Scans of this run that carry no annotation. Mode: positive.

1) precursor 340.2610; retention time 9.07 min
93.118:12
98.855:5
98.984:100
100.990:11
116.995:11
148.936:9
157.199:6
158.161:8
213.141:10
227.195:12
282.051:5
295.820:8
323.239:7
323.266:12
324.221:9
338.346:6

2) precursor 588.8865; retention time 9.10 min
170.057:35
199.169:100
227.201:33
247.856:42
252.974:34
297.059:31
302.995:35
349.182:36
368.812:31
389.193:43
441.276:39
445.152:34
448.796:54
547.573:34
551.432:50
565.071:32
586.807:39
586.918:33

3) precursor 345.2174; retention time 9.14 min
107.963:13
216.896:8
218.918:4
285.820:7
297.707:8
299.900:9
305.166:8
327.203:9
345.216:100

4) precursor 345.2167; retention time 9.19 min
216.238:18
218.921:7
240.229:14
261.008:10
262.826:12
288.998:11
302.017:7
322.213:12
324.902:11
327.994:14
343.017:12
345.216:100

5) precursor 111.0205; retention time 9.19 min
78.998:54
79.994:76
94.064:39
97.010:66
98.009:47
98.962:54
106.015:100
107.016:71
109.021:55

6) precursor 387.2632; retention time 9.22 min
82.944:17
184.887:16
197.986:10
231.978:12
285.823:16
331.127:19
344.894:16
345.212:95
345.262:23
346.225:28
346.706:17
348.217:12
358.878:13
365.924:13
380.277:13
381.822:11
385.295:18
387.266:100

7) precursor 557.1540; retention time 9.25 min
173.908:9
223.064:9
224.065:7
227.035:9
284.058:7
284.810:7
300.063:10
301.058:13
302.059:7
356.067:9
358.088:8
372.100:10
373.095:24
416.009:8
421.799:7
448.115:13
553.642:7
557.157:100

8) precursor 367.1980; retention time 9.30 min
80.973:17
98.983:100
99.989:20
101.066:20
116.990:18
124.941:26
133.088:15
174.151:14
184.890:15
187.118:19
191.038:16
234.909:15
263.209:18
298.884:21
319.915:14
323.237:14
349.338:14
367.198:79

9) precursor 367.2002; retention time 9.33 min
82.942:12
98.985:69
100.071:9
100.984:18
116.995:15
124.940:35
184.890:12
252.882:18
260.157:11
324.232:12
363.293:10
365.145:10
367.199:100

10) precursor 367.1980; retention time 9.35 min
80.951:20
98.984:65
124.935:35
142.944:13
162.042:16
190.898:13
252.882:25
254.852:11
301.899:16
307.277:14
312.811:15
323.019:9
323.223:12
346.039:13
354.271:14
365.132:15
365.263:12
367.198:100

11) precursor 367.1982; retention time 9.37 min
90.976:11
97.102:10
98.985:55
101.055:13
116.997:12
184.876:12
184.895:11
199.171:11
239.016:10
259.151:13
265.708:15
323.151:9
323.241:11
326.878:9
342.807:11
344.045:14
365.138:11
367.199:100

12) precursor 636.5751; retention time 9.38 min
99.118:16
117.097:17
133.083:30
136.123:17
169.206:22
174.167:19
177.111:15
213.226:15
249.866:17
257.257:20
295.085:14
295.909:15
389.182:22
423.514:21
451.368:17
467.121:14
471.247:15
636.579:100

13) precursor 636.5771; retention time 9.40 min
97.100:17
99.113:18
133.090:33
161.104:12
193.140:14
213.223:17
224.864:14
245.031:12
260.138:16
367.205:16
384.806:12
394.377:14
409.245:15
451.748:14
588.725:12
633.409:18
634.413:14
636.579:100

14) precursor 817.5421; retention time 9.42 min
107.967:40
125.033:43
204.054:44
248.855:78
273.194:48
284.828:40
389.186:100
421.050:40
454.291:48
465.743:52
477.755:60
480.409:41
506.918:48
524.815:44
537.451:43
573.286:40
646.993:54
817.534:98

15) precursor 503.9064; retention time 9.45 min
85.097:44
99.116:100
111.118:37
113.131:42
117.091:42
165.166:42
168.048:47
197.007:43
226.947:52
310.322:43
311.329:42
367.198:58
368.202:37
369.359:44
369.823:51
389.175:56
390.188:42
501.332:39

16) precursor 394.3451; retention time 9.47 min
158.963:12
159.968:13
168.043:13
205.109:11
226.952:14
249.259:11
251.165:14
258.933:12
265.186:18
281.710:13
322.249:38
324.260:11
325.804:15
331.173:11
372.206:11
377.031:11
377.340:12
394.343:100

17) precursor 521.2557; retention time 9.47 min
168.040:25
190.895:21
190.914:21
194.011:21
226.946:21
273.864:22
367.214:22
381.331:26
411.999:21
441.359:25
453.190:22
473.130:30
493.022:25
511.884:26
512.883:40
513.852:54
518.386:22
521.259:100

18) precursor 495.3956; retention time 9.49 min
81.027:100
83.083:56
85.101:61
99.117:60
117.107:58
125.138:64
127.152:57
157.122:60
175.871:81
200.945:62
208.919:54
233.173:63
243.931:53
249.916:60
300.819:53
312.333:61
369.397:79
474.325:53

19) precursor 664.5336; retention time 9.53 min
134.998:5
162.014:6
185.894:6
199.170:8
225.198:5
225.938:5
227.063:6
227.201:100
228.204:9
229.207:5
255.231:11
267.971:6
272.186:5
311.292:5
345.212:7
362.922:5
662.749:8
664.538:29

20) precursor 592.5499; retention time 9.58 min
89.058:21
169.189:25
170.203:22
177.108:33
221.147:21
227.228:21
239.150:31
274.099:23
298.342:22
299.346:23
301.268:23
389.181:29
390.263:26
407.337:25
575.539:23
576.523:26
590.466:27
592.555:100

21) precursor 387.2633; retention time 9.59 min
80.949:47
82.944:17
87.975:20
90.973:28
133.093:24
164.924:29
180.865:16
238.089:23
309.278:27
319.229:25
342.778:21
345.218:64
345.267:25
347.239:27
362.404:31
367.192:22
385.217:44
387.265:100

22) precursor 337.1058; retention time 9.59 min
98.986:56
151.096:52
161.094:46
184.901:56
188.912:42
243.894:51
332.275:31
337.102:100

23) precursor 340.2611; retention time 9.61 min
80.952:9
85.103:16
98.984:100
116.994:15
171.012:9
225.252:14
323.230:10
340.262:9

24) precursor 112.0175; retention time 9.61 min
97.008:71
101.006:76
108.900:40
109.020:100

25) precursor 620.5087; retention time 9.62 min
227.201:100
228.204:18
255.235:12
620.511:25

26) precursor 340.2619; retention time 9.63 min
77.024:17
80.950:16
98.983:100
113.133:12
116.995:13
196.869:7
203.067:10
209.092:11
215.887:12
254.129:9
282.114:14
323.227:12
324.228:8
338.123:12
340.258:9

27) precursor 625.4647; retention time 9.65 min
86.096:2
89.062:2
101.072:2
178.135:2
200.073:2
228.208:2
230.078:2
337.236:2
400.707:2
425.283:2
440.500:2
464.286:2
557.079:2
617.479:2
619.788:2
622.438:2
623.422:2
625.466:100

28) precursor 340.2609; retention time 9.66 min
80.970:16
98.984:100
99.120:9
116.994:16
122.127:14
123.115:17
195.010:19
224.908:24
284.353:18
285.023:6
321.139:19
321.328:10
323.230:16
325.231:16
337.860:10

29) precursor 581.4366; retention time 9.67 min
136.095:3
144.178:4
184.881:3
243.028:4
244.838:4
266.006:3
300.778:4
353.008:3
371.148:3
381.261:3
447.297:4
535.214:4
578.661:5
578.979:4
579.443:5
579.646:4
579.696:5
581.436:100

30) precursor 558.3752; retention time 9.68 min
90.978:52
158.967:47
168.034:46
184.898:59
199.170:50
209.192:49
227.203:57
241.197:59
256.238:52
276.893:42
282.996:44
342.768:45
373.216:47
382.945:54
543.432:45
556.397:48
558.367:60
558.382:100

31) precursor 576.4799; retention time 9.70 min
171.133:10
227.150:9
227.202:100
228.204:23
229.150:10
255.195:10
255.231:13
298.349:11
311.302:10
312.292:10
326.385:17
367.203:11
389.174:14
528.191:10
530.103:9
568.454:12
574.291:10
576.484:18

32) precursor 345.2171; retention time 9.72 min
90.972:17
100.988:23
107.969:27
184.903:18
216.884:10
234.888:22
247.117:20
286.249:17
299.177:21
324.912:13
327.199:17
327.267:5
341.237:5
345.219:100

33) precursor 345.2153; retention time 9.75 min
87.986:15
120.963:9
140.064:19
175.942:7
178.884:17
184.892:18
198.912:18
237.190:16
242.845:14
279.907:16
290.167:11
326.019:15
327.194:4
343.274:10
345.216:100

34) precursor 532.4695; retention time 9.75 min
162.905:8
194.893:6
223.158:8
226.913:7
226.949:7
261.097:7
306.820:7
348.966:9
367.200:23
371.163:9
374.910:6
463.385:9
489.116:9
490.095:9
499.301:7
530.382:10
530.628:8
532.470:100

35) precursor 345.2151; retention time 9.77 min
80.948:15
90.982:11
181.957:16
239.227:4
240.243:13
280.908:15
288.932:9
322.225:9
330.193:2
341.931:2
342.968:8
345.214:100

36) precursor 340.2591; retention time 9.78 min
85.099:20
98.983:100
154.969:15
169.197:16
190.897:11
216.924:10
301.135:17
316.272:15
323.236:9
338.341:18

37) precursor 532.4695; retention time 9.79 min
172.145:5
199.171:5
226.213:5
226.954:8
227.202:11
228.202:5
248.861:8
276.236:6
283.269:6
310.320:9
311.311:6
362.937:5
367.200:4
368.210:5
390.796:5
422.798:5
530.386:6
532.470:100

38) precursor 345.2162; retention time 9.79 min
80.946:17
123.113:25
156.137:20
162.901:21
208.902:22
230.129:10
255.166:24
277.916:19
289.870:17
300.798:19
304.908:11
341.799:8
342.340:12
343.050:20
343.249:10
345.213:100

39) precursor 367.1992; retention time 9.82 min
98.982:25
114.953:11
115.036:14
124.937:29
142.944:8
176.093:8
184.891:7
185.891:11
230.090:8
252.876:11
283.877:7
284.299:11
296.860:14
327.181:15
344.038:6
365.137:9
365.209:11
367.197:100

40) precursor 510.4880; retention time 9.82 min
226.215:86
244.224:100
245.237:27
254.249:30
255.250:36
260.109:27
272.255:33
282.277:45
287.172:26
300.289:37
310.308:67
328.321:28
345.214:52
356.129:27
367.196:27
390.187:28
507.387:26
510.488:51

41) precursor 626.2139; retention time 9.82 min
207.032:48
223.064:88
224.067:52
225.042:45
226.038:34
281.053:50
282.052:34
285.009:96
297.078:100
299.066:54
300.057:47
355.073:81
356.073:42
359.029:40
371.100:67
372.102:71
373.097:55
445.117:74

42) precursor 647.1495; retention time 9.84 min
98.981:39
123.113:34
175.065:29
238.902:31
243.940:33
248.864:34
276.870:30
352.899:41
389.176:34
409.254:72
532.472:33
535.678:31
536.617:31
583.124:31
643.640:32
644.606:36
645.468:62
647.146:100

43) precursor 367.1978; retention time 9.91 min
90.976:7
98.984:23
124.937:33
132.987:9
158.959:11
185.891:9
244.838:6
252.876:8
253.894:12
282.819:7
300.864:8
320.686:11
321.870:10
322.797:5
324.238:7
365.296:9
367.198:100

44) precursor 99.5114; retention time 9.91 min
88.003:100

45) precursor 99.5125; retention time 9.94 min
98.985:100
99.065:25
99.089:27

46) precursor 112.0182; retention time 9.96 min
79.020:10
88.004:59
88.021:24
89.003:23
97.010:100
97.032:23
98.009:29
98.961:11
100.013:69
100.037:11
100.954:18
101.010:18
106.015:56
107.011:24
108.013:16
109.019:83
110.015:69
112.017:14

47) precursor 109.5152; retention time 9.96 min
74.933:11
82.958:14
87.003:62
87.947:12
88.002:26
88.021:22
89.009:14
92.948:12
96.009:13
96.871:14
97.010:95
97.029:19
98.014:100
99.011:27
101.014:13
101.955:13
106.014:66
107.016:34

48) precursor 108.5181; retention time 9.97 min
74.914:10
75.089:13
77.002:17
77.999:18
86.006:14
87.006:26
87.101:9
87.915:9
88.007:15
89.959:23
90.948:7
95.954:8
96.011:13
97.009:17
97.032:12
98.013:100
106.021:9

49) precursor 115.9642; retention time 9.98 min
74.940:51
92.944:29
110.939:28
115.965:100

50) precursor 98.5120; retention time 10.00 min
77.999:15
79.001:11
79.017:59
87.004:100
88.004:27
88.023:32
89.007:16
89.020:11
96.011:83
97.010:70

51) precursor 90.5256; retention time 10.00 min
76.885:12
77.997:11
79.016:45
81.012:12
87.003:11
88.004:25
88.022:100
88.113:5
89.003:13

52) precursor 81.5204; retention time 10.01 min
79.014:100
79.942:44

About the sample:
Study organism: Homo sapiens
Instrument: maXis
Study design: Personal beauty products brought in by volunteers were analysed by LC-MS/MS to catalogue ingredients that later appear on skin. The products were sampled before the study (T0) and when volunteers returned to their normal routine (weeks 7-9). Each run is one product from one volunteer.
Material: personal beauty product
Method: UPLC-Q-TOF maXis positive mode
Study: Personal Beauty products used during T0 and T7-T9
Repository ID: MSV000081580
